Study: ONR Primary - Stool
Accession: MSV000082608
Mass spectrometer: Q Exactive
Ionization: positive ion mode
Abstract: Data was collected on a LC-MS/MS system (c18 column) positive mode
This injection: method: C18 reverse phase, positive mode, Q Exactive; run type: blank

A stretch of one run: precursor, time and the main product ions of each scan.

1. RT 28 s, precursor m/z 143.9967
78.9973	4
84.9598	100
97.0076	11
102.9703	16
120.0236	39
120.9808	5
122.0192	56

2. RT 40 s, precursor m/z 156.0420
56.9652	9
72.9374	72
73.9379	9
74.0965	19
74.9379	5
90.9477	28
113.9637	78
114.9658	12
115.9639	24
130.0629	10
131.9742	34
133.9740	8
156.0421	100

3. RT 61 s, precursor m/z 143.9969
84.9598	100
97.0075	10
102.9702	16
120.0237	27
120.9810	5
122.0192	45

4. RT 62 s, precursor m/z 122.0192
60.9869	3
62.9293	1
78.9973	6
80.9453	1
84.9598	10
97.0077	23
99.0034	6
102.9702	1
104.0088	3
116.9661	3
122.0192	100

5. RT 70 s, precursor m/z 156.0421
56.9652	3
72.9375	44
73.9377	3
74.0966	20
90.9476	20
106.1079	2
113.9637	54
114.9648	5
115.9642	16
130.0627	14
131.9740	28
132.9767	4
133.9747	3
156.0421	100

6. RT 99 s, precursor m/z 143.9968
84.9598	100
97.0077	12
102.9703	16
120.0236	30
120.9809	5
122.0193	55

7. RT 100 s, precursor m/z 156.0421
56.9652	8
72.9374	47
73.9378	4
74.0966	14
74.9378	4
90.9477	20
113.9638	53
114.9653	9
115.9640	16
130.0628	8
131.9743	26
133.9746	4
142.9671	3
156.0422	100

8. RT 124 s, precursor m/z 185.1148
70.9311	5
79.0212	9
84.9599	100
93.0368	11
95.0154	6
102.9704	13
139.9314	5
143.9970	8
162.0078	25
163.1153	25
179.9052	6
185.1150	71

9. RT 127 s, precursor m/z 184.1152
60.9580	19
61.0108	24
72.9374	7
75.0263	11
77.0055	29
79.0210	38
81.0700	72
84.9597	46
93.0364	33
95.0159	100
118.9672	27
143.9974	8
161.0992	83
184.1130	8

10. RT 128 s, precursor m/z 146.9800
64.9277	20
105.9537	11
119.0855	7
123.9643	100
124.0148	34
128.9508	7

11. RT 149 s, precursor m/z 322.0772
281.0511	11
283.0303	14
299.0615	100
300.0622	6

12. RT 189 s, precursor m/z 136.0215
54.9473	2
70.9421	3
81.0484	2
95.0607	2
112.1385	2
121.0886	9
136.0216	100

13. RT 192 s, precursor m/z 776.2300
73.0471	64
91.0574	99
149.0448	18
167.0555	42
223.0638	33
225.0430	40
239.0949	13
285.0093	61
297.0803	12
299.0613	87
355.0701	100
359.0283	53
371.1014	26
429.0872	21

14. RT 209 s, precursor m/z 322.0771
266.9995	5
281.0506	14
283.0310	17
299.0613	100
300.0603	11

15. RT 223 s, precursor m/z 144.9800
62.9295	20
103.9555	12
121.9661	100
144.9821	5

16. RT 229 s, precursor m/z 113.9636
71.9975	11
72.9373	71
73.0471	40
90.9479	21
91.0573	100

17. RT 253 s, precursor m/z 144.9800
62.9294	22
103.9553	12
121.9660	100

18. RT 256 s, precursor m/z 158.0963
69.9764	3
76.9330	4
102.0911	5
117.9596	11
125.9590	3
154.0238	3
158.0963	100

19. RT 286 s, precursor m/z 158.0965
62.8846	3
102.0912	5
117.9593	14
158.0963	100

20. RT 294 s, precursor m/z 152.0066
82.9671	10
88.0042	100
97.0096	21
110.0713	54
111.0666	10
120.1008	12
124.0870	38

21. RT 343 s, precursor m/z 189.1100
50.9816	7
68.0404	9
68.9061	8
75.0982	9
107.0609	50
108.0559	23
119.8951	11
147.0923	17
148.0866	100
149.0820	16
172.0869	87
173.0827	23

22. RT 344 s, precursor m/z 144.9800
62.9294	21
103.9555	10
121.9660	100
144.9820	4

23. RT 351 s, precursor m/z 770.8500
90.9766	48
158.9640	67
226.9515	100
362.9272	17
430.9160	7

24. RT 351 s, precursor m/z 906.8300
90.9767	40
158.9638	58
226.9514	100
362.9261	19
430.9153	15
677.6398	6
770.5751	4

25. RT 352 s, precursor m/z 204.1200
72.9373	7
112.9666	6
113.9636	100
122.0713	11
131.9742	37
154.9900	8
163.0981	6
187.0983	5

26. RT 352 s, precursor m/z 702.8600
90.9766	55
158.9640	49
226.9514	100
362.9261	14

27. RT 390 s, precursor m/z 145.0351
84.9598	14
97.0076	7
121.9661	20
122.0192	100

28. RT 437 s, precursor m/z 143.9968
84.9598	100
97.0076	13
102.9702	17
120.0236	29
120.9814	5
122.0192	54

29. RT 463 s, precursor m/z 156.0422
56.9652	9
72.9375	76
73.9378	8
74.0967	13
74.9378	5
90.9477	27
113.9637	100
114.9660	15
115.9638	23
130.0629	15
131.9742	41
132.9755	5
133.9745	9
156.0421	83

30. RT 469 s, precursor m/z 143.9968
84.9598	100
97.0076	11
102.9703	14
120.0236	35
120.9809	6
122.0192	41

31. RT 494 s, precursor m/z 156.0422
56.9653	4
72.9374	52
73.9378	9
74.0967	23
90.9479	19
91.9481	4
102.9483	4
113.9637	65
114.9652	13
115.9642	16
130.0630	12
131.9744	22
133.9748	4
156.0422	100

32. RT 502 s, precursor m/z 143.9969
78.9972	4
84.9598	100
97.0077	13
102.9703	19
120.0236	37
120.9810	4
122.0193	47

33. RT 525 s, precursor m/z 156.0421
56.9652	9
72.9374	55
73.9378	4
74.0967	18
90.9477	30
108.9582	5
113.9637	78
114.9664	5
115.9641	18
130.0628	12
131.9740	36
132.9742	4
133.9744	4
156.0419	100

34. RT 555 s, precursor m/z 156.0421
56.9654	12
72.9374	56
73.9382	5
74.0967	21
74.9380	5
90.9476	19
97.9913	4
113.9637	69
114.9659	11
115.9638	20
130.0637	15
131.9742	32
133.9745	4
156.0420	100

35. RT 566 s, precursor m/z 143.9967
78.9973	4
84.9598	100
97.0076	12
102.9703	17
120.0235	35
120.9807	4
122.0192	53

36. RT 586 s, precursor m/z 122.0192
60.9870	1
78.9971	6
79.0178	2
84.9598	17
93.0697	1
97.0075	26
99.0031	5
100.0243	2
102.9701	1
104.0084	2
116.9659	2
122.0192	100

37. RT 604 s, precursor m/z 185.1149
61.0107	4
79.0213	6
84.9598	100
93.0367	6
102.9705	18
116.0026	4
143.9971	19
162.0079	19
163.1149	10
185.1150	70

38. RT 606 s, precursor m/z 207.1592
84.9598	100
102.9703	11
125.9863	14
143.9968	24
149.0598	4
165.1135	10

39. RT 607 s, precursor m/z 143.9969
56.9653	5
60.9581	10
70.0129	7
78.9973	6
79.0180	35
84.9598	60
88.0232	15
97.0075	18
102.9703	11
120.0235	35
121.9661	22
122.0192	100

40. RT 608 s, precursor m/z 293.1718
62.9730	5
69.9993	6
168.1025	33
275.1616	10
293.1712	100

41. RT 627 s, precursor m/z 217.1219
56.0702	11
70.0654	14
89.9949	16
106.9406	13
133.9275	26
134.9288	16
135.9268	36
151.9391	33
152.9397	20
153.9373	87
189.0919	27
217.1233	100

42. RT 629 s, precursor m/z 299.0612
67.0300	4
178.9796	4
253.1764	25
253.8812	6
280.2334	4
281.0498	7
282.0501	5
283.0293	6
285.0264	6
299.0609	100

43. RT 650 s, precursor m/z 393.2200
73.1074	6
91.8899	6
307.1351	9
309.1509	26
311.1666	10
329.1764	100
347.1873	40
356.9868	8
367.2273	6
368.4388	6

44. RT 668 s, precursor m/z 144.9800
62.9294	20
103.9555	10
121.9661	100

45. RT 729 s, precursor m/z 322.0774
281.0512	12
283.0303	21
299.0612	100
300.0611	15

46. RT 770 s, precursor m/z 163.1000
122.0715	15
123.0791	8
126.0707	6
142.8786	6
163.0979	100

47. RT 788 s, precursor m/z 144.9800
62.9294	22
103.9555	11
121.9661	100
144.9819	4

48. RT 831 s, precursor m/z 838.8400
90.9767	50
158.9640	51
226.9514	100
362.9258	16
430.9133	11

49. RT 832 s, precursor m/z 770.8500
90.9766	49
158.9640	55
226.9515	100
362.9264	14

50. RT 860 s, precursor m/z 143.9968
60.9581	8
62.9294	14
70.0127	9
79.0180	35
83.9298	7
84.9598	84
88.0232	18
97.0075	10
102.9483	7
102.9702	15
120.0235	18
120.9650	15
121.9661	72
122.0192	100

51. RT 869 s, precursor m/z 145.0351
84.9597	13
97.0076	8
121.9661	19
122.0192	100

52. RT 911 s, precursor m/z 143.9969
84.9598	100
97.0078	13
102.9703	17
120.0236	33
120.9808	5
122.0192	57

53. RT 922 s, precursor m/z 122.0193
60.9868	2
78.9972	5
79.0180	1
80.9451	1
84.9598	14
97.0076	25
99.0034	7
100.0241	1
102.9702	2
104.0087	3
116.9660	3
120.0234	1
122.0192	100

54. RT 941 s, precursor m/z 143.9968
84.9598	100
97.0076	14
102.9702	15
120.0235	35
120.9809	5
122.0192	53
